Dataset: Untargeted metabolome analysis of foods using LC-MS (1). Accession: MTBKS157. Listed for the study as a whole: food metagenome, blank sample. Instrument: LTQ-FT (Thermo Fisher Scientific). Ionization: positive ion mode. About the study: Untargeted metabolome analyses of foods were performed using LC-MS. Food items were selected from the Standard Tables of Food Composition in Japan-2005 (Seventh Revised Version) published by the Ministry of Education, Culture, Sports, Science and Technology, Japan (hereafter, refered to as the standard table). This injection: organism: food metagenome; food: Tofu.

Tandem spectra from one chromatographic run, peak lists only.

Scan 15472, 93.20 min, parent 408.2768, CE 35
137.1793:11 155.0155:11 163.1524:4 176.9469:7 228.8564:20 265.1361:66
267.9730:7 278.3130:5 281.0723:11 341.1143:41 359.1655:66 373.0226:19
377.1698:6 390.2986:100 391.0755:41 391.7291:9 392.4508:5

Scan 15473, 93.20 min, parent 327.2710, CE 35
228.1071:6 250.2240:4 279.1177:6 297.2137:15 310.2169:100

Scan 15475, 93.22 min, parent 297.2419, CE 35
239.1497:9 279.1685:100

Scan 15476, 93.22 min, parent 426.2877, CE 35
115.0444:7 171.0511:8 181.0811:5 195.2267:6 243.2228:4 271.1379:7
301.2114:10 339.2044:10 359.2303:6 371.3596:5 373.2718:8 378.2315:5
381.3969:5 385.0377:8 390.8723:10 408.2174:100 409.3322:11

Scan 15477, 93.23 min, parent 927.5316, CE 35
423.1246:89 594.5045:81 601.0739:33 679.3923:31 689.9861:69 733.3221:35
781.8152:100 892.2046:26 909.1371:68

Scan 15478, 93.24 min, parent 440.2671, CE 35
127.1363:15 153.0312:7 190.9585:7 205.0056:8 249.0506:7 277.1573:11
283.0672:8 285.0828:7 295.1860:28 326.1969:9 333.1399:8 339.8257:21
345.8778:12 351.3717:13 353.1636:29 355.3567:25 365.2625:8 381.9575:8
387.3893:7 389.0942:11 390.7658:12 395.4328:8 398.2451:14 399.2859:16
409.4095:28 421.3721:23 422.0508:100 422.8113:42

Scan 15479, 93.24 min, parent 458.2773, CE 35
183.0505:8 191.0324:26 203.1738:8 205.1077:11 235.1190:8 256.0904:9
309.3154:9 315.2745:9 348.8455:14 353.1730:17 355.3353:24 357.1428:9
358.0484:9 364.1582:10 369.2848:33 370.3194:11 395.2877:30 398.0905:14
399.3138:14 409.2729:89 411.1342:14 414.3108:10 422.6651:30 427.2397:30
430.1874:25 439.6694:100 440.3217:57 441.3278:29

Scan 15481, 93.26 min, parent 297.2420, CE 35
196.9913:4 239.1284:7 279.1705:100

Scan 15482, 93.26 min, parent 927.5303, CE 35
359.3706:22 387.0225:30 463.9908:38 495.2608:11 496.4662:16 583.6886:14
610.1566:23 611.4241:47 617.4712:7 637.6559:21 656.5494:34 701.7570:19
705.6013:34 751.2512:28 781.1485:35 815.6046:15 839.3029:12 869.3976:38
886.4872:24 891.3978:22 908.2699:21 909.6028:100 921.5726:20

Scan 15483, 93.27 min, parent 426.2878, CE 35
211.2092:9 225.1612:8 242.9937:4 260.1427:5 273.2344:4 288.0602:10
295.9770:8 332.3047:10 339.3280:6 351.6520:6 352.2861:16 357.2231:9
363.2387:6 368.6900:6 377.0817:16 380.2049:5 381.1778:8 382.0247:6
382.9512:4 385.1594:7 391.0319:45 394.4340:11 396.1107:5 406.3581:5
408.3043:100 409.1549:42

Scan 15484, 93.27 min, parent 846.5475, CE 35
373.3420:8 416.2613:5 441.0143:5 505.2592:4 518.0983:4 535.3011:4
537.4578:5 647.4050:23 648.5491:6 659.5926:5 672.7109:4 690.5586:68
712.8857:8 727.3875:8 729.5925:11 730.5295:24 739.8024:6 746.6340:10
747.4105:33 748.5951:49 789.6595:9 794.3753:14 810.4418:4 812.6170:50
829.6481:30 830.6769:100 831.4513:91

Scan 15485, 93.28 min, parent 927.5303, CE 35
320.8145:8 335.0139:22 339.3670:30 434.3918:17 522.4604:15 584.7732:16
597.6208:18 680.5950:15 768.3937:52 801.3875:10 802.3439:12 821.4255:13
830.2496:37 843.3995:100 848.2933:48 869.5663:14 870.6227:7 882.9196:26
909.4918:7 910.3475:20

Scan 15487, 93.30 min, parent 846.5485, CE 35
605.4153:7 606.4831:26 632.3585:7 646.4299:67 688.5336:10 699.7218:5
706.4798:16 728.3827:49 746.4662:100 810.8361:5 828.4532:65

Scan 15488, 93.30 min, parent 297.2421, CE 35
196.9569:4 239.2519:8 279.2662:100

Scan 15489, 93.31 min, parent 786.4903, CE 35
250.9669:8 320.3893:6 359.0667:15 473.4648:5 515.4045:8 545.5775:8
571.0584:6 610.7380:22 625.5164:5 627.5364:56 633.7254:9 645.5372:21
654.5038:32 668.4138:100 670.6222:7 725.3331:19 739.6071:5 750.3443:58
768.2870:91

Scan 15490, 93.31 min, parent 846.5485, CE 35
269.1665:6 284.7226:5 362.3559:6 535.4270:9 553.4060:6 567.1800:8
571.6838:8 606.2283:7 607.5217:8 611.2012:6 646.3693:11 647.3909:30
648.4779:11 664.1501:8 690.4014:63 727.2856:16 730.5881:40 743.4793:9
746.3906:18 747.6454:61 748.6114:30 793.1923:5 794.3759:13 806.3649:7
812.3745:78 829.8476:79 830.6375:73 831.4407:100

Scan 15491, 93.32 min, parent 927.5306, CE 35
425.1992:53 440.2732:18 441.4432:15 504.2792:32 519.1302:42 584.3144:24
604.5335:40 615.5338:19 617.2345:19 631.8213:27 701.5895:84 703.7049:29
843.5530:100 870.7358:68 885.8477:48 890.3506:30 910.5038:75

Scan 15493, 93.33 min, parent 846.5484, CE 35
492.0856:4 606.3831:21 646.4673:61 706.5109:7 728.5362:29 746.4519:100
828.4675:34 829.3779:5

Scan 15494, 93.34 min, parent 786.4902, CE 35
505.3649:6 545.3773:23 609.4380:9 627.5197:33 628.4545:7 645.4564:17
646.5468:6 668.4232:100 725.2814:17 750.5267:40 767.9009:5 768.5022:85

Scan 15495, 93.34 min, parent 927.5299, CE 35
359.3489:10 413.4153:11 469.2041:25 506.1342:57 541.2264:39 604.4748:14
617.5748:19 639.2214:25 642.3307:11 656.3195:13 672.4210:100 744.5673:11
766.8198:62 782.5676:13 827.2698:23 846.3785:11 854.3350:18 864.3810:20
868.4131:17 870.6328:11 892.6924:25 900.5827:12 909.6590:43

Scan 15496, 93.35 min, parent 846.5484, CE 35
373.2936:7 416.9905:12 533.1910:7 566.7168:12 567.3998:7 607.4595:8
637.2661:7 646.4875:14 647.7857:11 690.3675:36 697.2398:8 707.5488:15
712.3444:20 714.5085:8 729.5023:25 730.4787:10 746.3604:8 747.1696:24
748.1464:22 748.7641:15 788.9600:9 794.3093:23 812.0401:25 812.6562:47
815.3386:12 829.8876:39 830.6042:100 831.3504:63

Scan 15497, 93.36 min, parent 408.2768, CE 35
143.0039:20 148.9822:17 175.1085:42 206.8703:18 208.9795:21 225.0589:18
233.1807:19 253.2935:68 264.9907:46 267.0768:27 269.2590:23 281.2448:46
286.8511:59 295.3404:23 320.1757:24 337.2952:49 341.3656:71 343.4202:22
345.2764:32 346.3528:54 348.1531:19 355.3149:23 358.7776:100 359.4417:29
372.7050:97 373.3469:48 377.1229:36 391.3667:45

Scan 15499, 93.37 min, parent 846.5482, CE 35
606.4026:11 646.4835:67 706.4670:12 710.4684:5 728.5333:35 746.4578:100
782.1395:4 792.5242:5 810.3648:11 811.0687:4 828.4514:44

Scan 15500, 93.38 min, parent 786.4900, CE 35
431.4324:4 505.4755:4 545.4653:16 609.6218:4 627.5926:33 628.4291:6
645.5493:23 668.4594:94 677.7554:5 686.3381:5 725.3033:18 749.9304:8
750.6436:33 768.3922:100

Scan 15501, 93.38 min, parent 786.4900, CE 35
491.0773:8 517.5104:4 529.1680:4 603.5600:11 611.3392:23 614.4720:17
629.0045:19 632.3646:14 654.4130:22 669.5884:14 670.4633:10 672.4413:8
694.6633:6 712.3206:4 734.3778:19 752.4753:49 770.2391:100 771.0850:11

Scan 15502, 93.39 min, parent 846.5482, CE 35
535.1990:7 606.4031:31 607.4118:8 646.2894:59 647.3248:45 669.7425:5
706.3751:17 728.4573:18 729.4297:23 746.4521:100 747.5921:47 810.5401:4
811.6650:6 828.6232:32 829.6578:52 830.7443:7

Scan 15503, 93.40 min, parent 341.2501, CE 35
143.0405:5 210.9920:5 247.2165:7 299.3022:6 305.1532:8 323.3323:100

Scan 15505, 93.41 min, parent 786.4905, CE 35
491.4223:12 546.5266:5 593.5356:5 603.5408:7 611.6437:23 614.4784:14
627.6142:4 628.6540:8 629.6575:21 630.4395:6 632.3731:19 646.6967:6
654.5156:23 669.3930:17 670.5551:21 672.3775:14 733.9280:5 734.6210:7
751.7477:24 752.5213:64 769.6201:20 770.3983:100 771.3057:11

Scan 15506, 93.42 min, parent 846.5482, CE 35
534.9908:4 606.5182:12 632.4924:6 646.4022:41 647.4901:27 706.2881:9
707.5250:8 711.5706:5 728.4829:20 729.3920:13 730.6526:4 746.4189:100
747.4944:51 769.5165:5 811.4752:6 828.4552:36 829.4055:22

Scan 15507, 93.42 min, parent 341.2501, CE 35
168.9963:4 173.0692:7 211.1572:4 247.2321:4 305.2098:6 323.2612:100

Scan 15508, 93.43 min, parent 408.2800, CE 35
133.1605:8 136.9904:12 148.9039:25 183.0808:15 211.0044:30 213.2563:37
214.8874:11 255.0512:27 265.1882:21 280.3058:13 281.1752:10 287.1992:17
289.0886:29 313.3526:80 316.9469:19 318.9240:21 327.1140:20 334.2807:49
338.4153:23 340.8250:80 343.6504:36 355.1588:75 359.0410:40 366.8913:11
372.1763:14 373.2542:33 389.7720:100 391.4185:14

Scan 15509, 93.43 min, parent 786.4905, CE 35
327.2968:5 351.2903:5 392.4008:6 431.2437:8 505.6921:5 506.4863:13
546.4716:7 558.5073:5 600.5725:4 609.8067:5 610.5302:13 627.6404:31
628.5267:34 629.4333:10 645.4626:10 646.4731:32 654.1900:8 668.4215:85
669.4247:100 687.3740:5 707.4113:9 708.7305:14 725.1177:10 726.2796:20
750.6066:28 751.6527:61 768.4565:54 769.4150:91

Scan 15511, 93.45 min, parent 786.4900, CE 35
531.3358:6 603.6591:7 611.5416:12 614.5197:20 628.3983:11 629.4216:20
632.2064:25 646.9315:7 647.7711:5 654.3621:16 669.6202:6 670.6555:7
672.1870:8 712.3857:6 734.5247:10 751.6204:6 752.2819:66 769.2115:11
770.3704:100 771.3975:7

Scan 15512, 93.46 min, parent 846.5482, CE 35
299.1921:5 351.6562:6 442.2217:5 534.2546:4 606.2890:9 607.0923:7
646.3371:50 646.9704:7 647.6026:28 688.5880:11 689.2495:4 706.5626:6
707.4200:8 717.7120:8 728.4825:16 729.4810:24 746.5161:100 747.4717:62
810.5679:13 811.8216:6 828.7693:17 829.6469:29

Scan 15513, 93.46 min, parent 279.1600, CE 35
149.0239:8 204.7938:100 221.2629:11 243.3090:6 261.2164:16

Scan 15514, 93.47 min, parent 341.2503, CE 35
159.0498:6 247.1820:6 305.2670:6 323.3651:100

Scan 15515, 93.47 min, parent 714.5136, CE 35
227.1138:23 273.0523:18 383.4684:20 404.4231:82 406.4620:61 465.2801:21
472.1481:57 486.8731:50 521.3698:19 526.6950:80 542.4655:64 543.7315:21
547.5063:35 561.6500:86 581.7018:48 603.4547:25 612.1147:97 617.9917:17
625.6068:24 629.6199:15 632.4100:21 643.6017:23 661.1533:62 677.5017:23
679.2232:74 695.5005:49 696.2947:100 697.8510:47

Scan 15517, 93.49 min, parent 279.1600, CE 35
149.0077:9 204.8556:100 221.2287:7 243.2390:4 261.2770:15

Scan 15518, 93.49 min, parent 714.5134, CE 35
226.9366:39 255.1928:43 349.1395:23 367.2257:38 388.7639:71 428.8163:32
440.4929:49 447.1141:27 462.7963:16 531.4286:34 541.3107:42 561.1331:29
573.8499:23 574.6852:33 579.5892:64 616.2372:15 629.5035:29 633.5287:16
636.7625:98 639.2905:32 643.6008:20 654.1553:21 661.3689:100 674.0833:16
679.0107:53 687.0607:46 696.3256:83 697.6032:48

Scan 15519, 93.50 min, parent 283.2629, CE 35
100.9952:12 108.9769:4 134.9969:12 143.0551:5 148.9968:9 163.0887:5
177.1231:6 205.1908:4 225.0171:22 226.9336:16 239.2817:8 241.0864:5
247.2527:36 265.2294:100

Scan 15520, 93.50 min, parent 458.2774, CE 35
198.9567:4 220.9693:8 223.2158:7 293.3620:9 298.2380:17 323.2990:9
350.0086:4 355.1870:8 357.2811:6 369.3321:11 373.2859:12 391.3460:26
395.3279:14 404.2901:8 409.2290:31 417.3628:9 421.2529:5 422.9802:17
424.4648:6 426.3158:9 427.1417:56 430.1737:6 440.0064:100 440.9113:55

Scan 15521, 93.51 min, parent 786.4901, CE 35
505.5820:5 529.1995:4 545.5981:6 547.6403:7 610.3945:6 627.2831:11
628.4420:39 629.5803:7 645.4397:8 646.6123:17 655.1682:6 668.4243:28
669.4317:57 725.4595:8 726.5800:12 750.9178:13 751.5828:24 768.2829:15
769.5152:100

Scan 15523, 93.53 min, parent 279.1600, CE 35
149.0450:7 204.8025:100 221.1669:13 243.2540:5 261.2205:20

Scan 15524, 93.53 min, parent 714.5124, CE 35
309.7636:23 319.3950:21 446.9692:25 467.4258:36 491.5651:24 528.5521:39
531.4547:79 537.6547:21 552.6750:44 555.3373:28 577.0738:23 580.4769:48
584.5468:27 596.2060:32 599.5978:31 624.2139:47 628.4548:42 643.0549:70
646.6266:29 659.2485:30 661.5203:100 663.4691:68 668.7532:37 678.2196:32
679.4351:90 695.5909:48 696.1982:34 697.1357:39

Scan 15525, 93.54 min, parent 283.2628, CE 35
100.9126:15 121.0557:4 135.1504:7 149.0842:6 163.1042:9 177.0639:6
225.0067:14 227.0583:8 239.2224:6 247.2593:42 265.1966:100

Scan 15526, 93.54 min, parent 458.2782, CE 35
140.9435:12 152.9612:9 196.1442:7 205.9888:7 226.1951:15 240.2398:7
301.9849:14 318.3922:14 340.2419:9 348.0370:10 351.0005:30 364.2916:12
366.4104:10 379.2421:42 395.0988:14 401.8344:21 408.2059:7 409.3027:34
412.2461:24 425.6592:18 426.4497:26 427.3944:23 428.9008:7 430.2997:17
439.7041:100 440.5335:87 441.2696:60 449.1933:21

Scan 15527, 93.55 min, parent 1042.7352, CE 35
329.2941:15 575.4615:59 617.6620:15 698.1195:30 699.6579:100 701.5737:39
702.7334:52 715.4958:28 716.5430:59 719.4110:18 731.6788:53 850.7620:13
915.0311:46 929.9731:40 930.9729:21 1024.3613:57

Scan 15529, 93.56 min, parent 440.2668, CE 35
145.0916:60 155.1520:35 160.9900:67 173.0993:15 177.0566:22 196.9422:43
254.7838:44 261.2524:15 265.3232:22 267.1252:100 287.1075:41 306.9735:23
318.9528:39 328.0220:61 333.0339:33 356.4151:23 377.3838:49 382.0180:11
384.3471:74 386.3543:10 387.1691:92 387.7979:11 399.0976:31 404.7090:23
409.2742:49 410.2381:13 422.1703:47 423.4312:24

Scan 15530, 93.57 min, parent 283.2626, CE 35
80.9581:13 94.8790:9 99.0410:8 100.9134:13 106.9566:23 108.9826:8
114.9409:11 117.0028:6 121.0693:14 123.9806:6 139.0680:10 151.1966:24
153.0588:19 157.0738:12 163.1875:22 165.1448:13 169.1457:7 171.0322:7
177.1096:19 182.8844:16 195.0324:12 207.1653:8 223.0660:23 225.0795:53
226.9894:20 239.2397:8 247.3102:100 264.7307:58

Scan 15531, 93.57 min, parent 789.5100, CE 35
221.0835:5 389.0635:6 441.1431:6 490.3928:5 491.4943:5 493.3395:12
505.0714:19 511.0720:5 562.8222:8 589.3952:17 609.4291:8 612.3809:13
614.8446:16 615.5643:8 629.5980:14 630.8316:6 632.7451:11 633.4046:14
648.1184:9 654.6512:6 659.2336:13 669.4207:8 671.9503:12 673.3432:14
753.6710:57 769.3232:11 770.7207:18 771.4589:100

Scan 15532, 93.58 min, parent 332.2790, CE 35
98.9965:9 133.0796:4 137.0457:5 139.9807:6 155.1565:12 163.0881:7
188.9645:15 201.1961:33 221.0645:20 237.1967:22 241.0159:8 257.7502:5
261.1401:30 265.2553:14 268.9420:17 279.2975:99 282.8334:35 287.1252:6
288.2617:7 288.9930:14 291.1594:15 297.2749:32 301.1624:37 303.2990:6
308.7313:8 314.0708:100 314.9586:99 315.6719:23
